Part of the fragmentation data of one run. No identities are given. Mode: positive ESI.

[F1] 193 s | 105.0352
105.005, 23;
105.033, 100;
105.085, 5

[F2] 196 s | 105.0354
82.697, 4;
105.035, 100

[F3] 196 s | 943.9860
125.034, 11;
226.928, 7;
261.925, 13;
321.210, 7;
327.222, 9;
337.099, 8;
389.070, 13;
391.085, 6;
407.013, 16;
442.491, 7;
465.022, 10;
469.456, 8;
480.986, 12;
605.211, 11;
661.310, 8;
814.788, 7;
851.937, 7;
943.998, 100

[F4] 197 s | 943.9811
184.976, 76;
289.047, 98;
361.418, 33;
365.112, 59;
394.976, 70;
425.465, 57;
489.228, 78;
496.828, 67;
521.028, 80;
551.114, 56;
612.973, 78;
624.996, 70;
628.201, 44;
632.206, 48;
664.361, 44;
673.956, 83;
707.219, 100;
870.928, 78

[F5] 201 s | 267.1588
173.043, 14;
181.021, 5;
191.177, 15;
193.029, 12;
233.124, 11;
236.142, 14;
243.105, 13;
245.029, 15;
246.002, 14;
263.038, 7;
265.265, 17;
267.163, 100

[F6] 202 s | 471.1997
233.077, 62;
234.083, 15;
261.021, 13;
261.054, 11;
261.107, 100;
262.111, 52;
267.062, 15;
278.014, 12;
304.198, 12;
325.198, 13;
331.112, 20;
337.116, 14;
371.039, 10;
398.091, 8;
426.196, 10;
454.151, 7;
468.072, 11;
469.316, 12

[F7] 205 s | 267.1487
85.098, 29;
126.101, 50;
141.132, 66;
149.022, 11;
150.139, 60;
157.061, 44;
167.112, 67;
227.037, 100;
245.022, 46;
245.047, 64;
247.061, 20;
249.139, 44;
251.167, 57;
265.150, 77

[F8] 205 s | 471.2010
115.961, 8;
180.978, 9;
215.069, 9;
233.046, 11;
233.080, 31;
261.111, 100;
262.111, 10;
268.938, 10;
293.022, 9;
301.063, 5;
339.410, 5;
339.861, 5;
340.030, 2;
340.890, 3;
451.168, 7;
469.074, 7

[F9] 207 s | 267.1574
111.109, 20;
133.094, 19;
170.991, 18;
208.049, 17;
212.977, 27;
215.023, 19;
243.045, 25;
245.031, 22;
248.098, 16;
248.123, 17;
248.213, 5;
249.150, 21;
251.221, 16;
256.054, 30;
263.041, 20;
265.267, 8;
267.155, 100

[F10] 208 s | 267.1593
109.089, 92;
161.002, 100;
171.146, 56;
215.029, 56;
248.046, 70;
249.125, 65;
249.142, 52;
261.027, 64

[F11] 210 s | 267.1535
85.101, 27;
98.968, 26;
121.109, 25;
123.108, 27;
197.020, 14;
205.200, 17;
213.074, 29;
214.989, 30;
228.049, 13;
239.082, 27;
245.047, 15;
251.156, 15;
260.914, 18;
267.156, 100

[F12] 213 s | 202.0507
131.983, 27;
174.048, 38;
178.983, 23;
202.050, 100

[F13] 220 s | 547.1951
233.081, 16;
234.086, 3;
337.104, 100;
338.060, 2;
338.107, 17;
339.080, 2;
339.107, 3

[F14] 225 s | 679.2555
337.105, 60;
338.107, 10;
365.004, 3;
365.135, 100;
366.078, 3;
366.137, 30;
367.146, 3

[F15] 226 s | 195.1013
105.030, 11;
105.074, 14;
135.097, 14;
195.097, 100

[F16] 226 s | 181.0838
95.075, 23;
141.963, 14;
158.968, 13;
159.972, 50;
175.984, 10;
181.083, 100

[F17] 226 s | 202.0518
103.948, 18;
127.056, 31;
161.052, 23;
183.144, 17;
202.050, 100

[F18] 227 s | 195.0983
105.036, 25;
159.117, 91;
179.104, 100;
184.195, 89;
188.912, 41;
189.035, 81

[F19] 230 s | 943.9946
282.992, 9;
302.906, 5;
337.107, 7;
365.118, 7;
388.969, 6;
465.186, 6;
529.123, 6;
567.953, 4;
613.073, 9;
618.006, 7;
629.127, 7;
660.505, 9;
661.892, 5;
673.202, 5;
677.926, 4;
780.340, 7;
909.036, 4;
943.993, 100

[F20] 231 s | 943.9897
95.046, 9;
233.075, 8;
245.155, 7;
269.152, 12;
312.977, 6;
338.073, 7;
370.955, 8;
385.002, 8;
489.156, 7;
506.976, 9;
519.760, 7;
567.018, 6;
604.033, 8;
623.453, 9;
628.257, 10;
734.226, 7;
790.938, 12;
944.001, 100

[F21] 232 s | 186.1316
89.049, 8;
93.035, 20;
105.036, 23;
115.967, 17;
137.139, 9;
145.108, 28;
149.103, 15;
149.113, 17;
163.030, 11;
163.081, 14;
163.118, 88;
164.102, 14;
181.120, 60;
181.929, 12;
186.131, 100

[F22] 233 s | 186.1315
93.040, 32;
107.088, 22;
116.005, 21;
125.062, 32;
127.099, 33;
145.109, 19;
163.038, 21;
163.084, 21;
163.116, 100;
164.115, 19;
167.093, 27;
176.024, 24;
181.129, 76;
186.134, 61

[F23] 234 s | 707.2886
171.034, 6;
187.094, 7;
244.072, 8;
249.029, 5;
281.140, 6;
285.021, 4;
289.187, 4;
325.193, 7;
337.109, 5;
365.131, 100;
366.084, 6;
366.125, 24;
366.151, 16;
379.148, 4;
383.860, 5;
392.101, 5;
393.087, 7;
410.054, 5

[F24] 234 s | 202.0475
177.978, 20;
183.107, 19;
202.048, 100

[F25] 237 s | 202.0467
96.089, 12;
157.071, 14;
202.051, 100

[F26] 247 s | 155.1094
99.086, 15;
109.102, 100;
109.770, 4;
155.110, 16

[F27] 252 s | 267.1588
123.117, 19;
139.107, 16;
173.089, 12;
191.165, 15;
199.061, 21;
244.083, 11;
245.009, 11;
248.192, 6;
261.037, 12;
267.156, 100

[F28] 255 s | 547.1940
233.077, 12;
234.079, 2;
337.017, 4;
337.106, 100;
338.105, 20;
339.111, 3

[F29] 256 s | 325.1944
105.035, 10;
139.116, 15;
149.057, 9;
165.088, 14;
185.157, 11;
238.088, 10;
241.182, 14;
247.199, 16;
247.239, 10;
274.845, 15;
280.957, 16;
284.262, 25;
285.063, 10;
285.278, 14;
303.041, 17;
305.248, 15;
323.186, 14;
325.195, 100

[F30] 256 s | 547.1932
115.961, 2;
233.080, 22;
337.004, 3;
337.104, 100;
338.108, 21;
339.103, 3

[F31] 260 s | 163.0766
105.037, 36;
163.077, 100

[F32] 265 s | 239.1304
105.020, 23;
105.033, 30;
117.096, 18;
149.059, 5;
163.056, 7;
163.078, 100;
163.150, 3;
164.034, 7;
164.082, 15;
179.976, 7;
180.131, 10;
215.061, 8;
237.215, 9

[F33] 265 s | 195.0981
100.991, 8;
173.009, 6;
177.853, 4;
195.099, 100

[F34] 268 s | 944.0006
233.054, 61;
328.229, 63;
337.081, 100;
339.210, 65;
365.145, 61;
393.155, 70;
422.124, 53;
464.922, 44;
468.932, 53;
469.144, 61;
538.172, 56;
610.981, 72;
611.067, 53;
629.059, 91;
664.344, 67;
717.189, 91;
736.178, 86;
942.053, 82

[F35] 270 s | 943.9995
275.108, 14;
281.174, 8;
365.141, 13;
438.655, 7;
453.956, 7;
507.128, 9;
631.480, 8;
659.018, 7;
663.135, 11;
664.383, 15;
689.275, 6;
717.378, 8;
731.947, 7;
758.966, 7;
802.945, 9;
884.971, 7;
942.388, 8;
943.994, 100

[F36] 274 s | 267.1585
121.100, 24;
128.154, 15;
163.083, 16;
206.102, 21;
242.914, 16;
245.058, 4;
249.128, 16;
251.201, 12;
264.076, 13;
267.155, 100

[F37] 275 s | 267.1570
123.113, 12;
149.057, 12;
171.963, 15;
227.032, 17;
245.044, 12;
249.140, 16;
249.234, 12;
257.259, 17;
259.003, 13;
263.001, 11;
265.138, 12;
267.154, 100

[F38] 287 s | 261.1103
161.086, 2;
207.126, 2;
219.087, 3;
235.079, 2;
250.002, 1;
261.108, 100

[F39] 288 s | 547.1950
233.075, 14;
234.081, 3;
337.103, 100;
338.102, 15;
339.100, 4

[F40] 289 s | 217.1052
105.038, 100;
106.039, 32;
160.951, 15;
215.021, 21

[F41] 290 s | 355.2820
163.073, 14;
209.063, 18;
233.057, 15;
233.074, 22;
234.086, 17;
237.139, 12;
285.059, 18;
331.217, 19;
331.374, 4;
332.080, 11;
337.077, 9;
339.178, 17;
353.125, 24;
353.278, 19;
355.281, 100

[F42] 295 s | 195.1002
135.040, 16;
177.091, 9;
195.100, 100

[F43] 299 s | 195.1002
131.089, 15;
154.955, 7;
159.107, 8;
164.079, 8;
177.145, 13;
191.086, 10;
195.097, 100

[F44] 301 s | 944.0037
90.982, 14;
181.115, 18;
193.123, 13;
338.107, 14;
351.098, 12;
361.217, 11;
415.007, 11;
487.809, 20;
531.280, 13;
615.181, 19;
629.038, 21;
638.008, 12;
663.277, 10;
678.963, 11;
706.009, 13;
757.370, 12;
884.590, 13;
944.002, 100

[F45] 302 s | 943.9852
247.131, 12;
337.113, 7;
339.034, 18;
341.200, 14;
396.927, 6;
420.889, 9;
446.983, 7;
462.240, 8;
471.099, 8;
567.207, 8;
569.073, 10;
616.009, 6;
633.002, 7;
635.266, 14;
770.258, 6;
795.492, 7;
941.508, 9;
943.995, 100

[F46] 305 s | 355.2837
155.103, 13;
173.117, 4;
184.996, 13;
215.020, 14;
233.089, 11;
234.871, 13;
310.160, 12;
331.063, 15;
355.284, 100

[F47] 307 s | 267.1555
129.098, 15;
178.166, 18;
179.092, 10;
190.103, 14;
191.180, 17;
214.025, 18;
214.184, 18;
225.018, 20;
249.137, 18;
250.268, 4;
251.168, 18;
263.025, 19;
263.062, 13;
265.146, 12;
267.154, 100

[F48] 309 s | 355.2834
125.106, 5;
191.101, 13;
299.031, 5;
303.176, 13;
355.283, 100

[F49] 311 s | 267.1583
98.074, 15;
107.977, 4;
111.117, 13;
140.068, 11;
211.067, 9;
225.174, 14;
238.214, 9;
245.049, 12;
245.071, 11;
245.108, 8;
247.077, 11;
249.175, 7;
267.155, 100

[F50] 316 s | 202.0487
99.042, 23;
109.104, 26;
123.121, 18;
150.954, 4;
162.125, 24;
177.982, 13;
178.996, 12;
185.108, 21;
202.050, 100

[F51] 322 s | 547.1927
233.081, 11;
261.110, 2;
337.105, 100;
338.042, 2;
338.101, 17;
339.113, 3

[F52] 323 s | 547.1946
143.997, 2;
227.067, 2;
233.076, 23;
234.073, 3;
245.173, 3;
336.974, 4;
337.103, 100;
338.104, 15;
339.106, 5;
339.131, 3

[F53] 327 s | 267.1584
219.806, 19;
225.943, 100;
247.236, 60;
249.146, 37;
265.256, 51

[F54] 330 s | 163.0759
105.037, 27;
113.879, 3;
163.078, 100

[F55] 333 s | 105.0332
85.072, 17;
105.035, 100

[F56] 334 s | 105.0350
105.012, 30;
105.035, 100

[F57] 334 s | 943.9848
159.079, 20;
170.107, 19;
233.061, 16;
251.127, 15;
267.055, 15;
293.031, 17;
363.042, 11;
365.136, 13;
462.911, 14;
510.966, 19;
541.040, 16;
591.228, 11;
602.019, 11;
610.948, 13;
922.027, 12;
932.930, 11;
941.153, 13;
943.994, 100

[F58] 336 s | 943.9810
141.088, 12;
193.064, 11;
320.839, 8;
337.109, 17;
366.053, 12;
399.963, 6;
415.027, 7;
447.021, 8;
459.053, 8;
486.088, 8;
501.083, 6;
513.081, 7;
643.071, 7;
743.106, 10;
776.358, 9;
863.382, 9;
921.106, 8;
943.990, 100

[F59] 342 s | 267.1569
193.049, 61;
196.981, 85;
209.068, 92;
213.082, 84;
244.978, 50;
249.128, 47;
249.150, 70;
251.195, 100;
263.061, 85

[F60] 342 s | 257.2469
105.034, 100;
117.069, 62;
141.058, 72;
163.079, 70

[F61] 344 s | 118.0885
118.085, 100

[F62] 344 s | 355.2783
221.149, 86;
230.172, 19;
233.067, 59;
267.043, 71;
287.032, 78;
294.179, 72;
297.132, 78;
313.062, 74;
330.962, 100;
342.342, 31

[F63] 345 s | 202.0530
114.032, 75;
160.957, 100;
185.114, 78

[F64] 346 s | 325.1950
105.035, 16;
155.043, 11;
215.016, 10;
231.111, 3;
267.016, 18;
267.271, 9;
280.118, 5;
283.266, 13;
323.252, 10;
325.196, 100

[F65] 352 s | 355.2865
164.922, 81;
189.023, 57;
211.948, 58;
215.928, 61;
229.181, 42;
277.105, 54;
313.157, 29;
313.257, 51;
331.314, 100;
347.113, 12;
353.073, 40

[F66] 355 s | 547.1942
113.040, 2;
233.076, 12;
247.093, 2;
337.015, 3;
337.104, 100;
338.099, 22;
339.118, 3

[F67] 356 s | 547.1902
115.962, 4;
151.984, 3;
220.280, 3;
221.026, 3;
231.036, 3;
233.029, 4;
233.080, 18;
299.905, 3;
333.237, 3;
337.047, 8;
337.105, 100;
338.037, 5;
338.107, 36;
339.090, 3;
339.119, 6;
526.931, 3;
527.007, 3;
545.392, 3

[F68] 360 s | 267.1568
109.095, 16;
187.110, 16;
208.157, 14;
235.096, 9;
245.032, 8;
249.140, 13;
251.197, 47;
267.155, 100

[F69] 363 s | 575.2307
227.068, 5;
227.141, 4;
233.057, 3;
261.113, 49;
262.112, 9;
290.120, 4;
316.982, 4;
336.914, 4;
337.042, 5;
337.103, 68;
338.104, 4;
339.110, 4;
365.056, 5;
365.136, 100;
366.141, 15;
367.152, 6;
368.089, 3;
407.138, 4

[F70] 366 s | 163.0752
105.030, 42;
163.072, 100

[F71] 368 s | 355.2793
195.156, 25;
304.165, 16;
306.762, 8;
331.253, 34;
331.308, 21;
332.279, 11;
332.319, 22;
333.207, 12;
355.278, 100

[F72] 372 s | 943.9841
161.918, 32;
196.840, 30;
219.140, 75;
222.878, 70;
245.150, 88;
331.129, 68;
339.130, 42;
340.961, 44;
375.203, 67;
464.935, 100;
470.085, 53;
497.022, 67;
501.943, 77;
586.024, 95;
602.414, 60;
661.182, 58;
716.426, 65;
780.519, 63

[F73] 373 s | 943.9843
141.013, 18;
180.897, 13;
214.103, 10;
219.099, 13;
270.141, 8;
287.134, 13;
337.110, 20;
395.025, 14;
401.199, 10;
427.014, 11;
477.203, 10;
515.103, 10;
626.993, 8;
653.191, 8;
677.958, 11;
781.016, 8;
941.340, 8;
943.987, 100

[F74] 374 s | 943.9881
121.102, 10;
275.157, 9;
281.137, 9;
314.865, 9;
337.118, 7;
347.150, 7;
379.133, 9;
417.128, 8;
419.730, 10;
455.253, 7;
479.020, 8;
543.289, 7;
600.957, 7;
623.150, 7;
721.231, 8;
842.695, 9;
942.359, 8;
943.987, 100

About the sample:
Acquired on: maXis
This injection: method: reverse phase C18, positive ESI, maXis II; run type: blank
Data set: Postmortem interval prediction using metabolomics - Skin samples during decomposition
Accession: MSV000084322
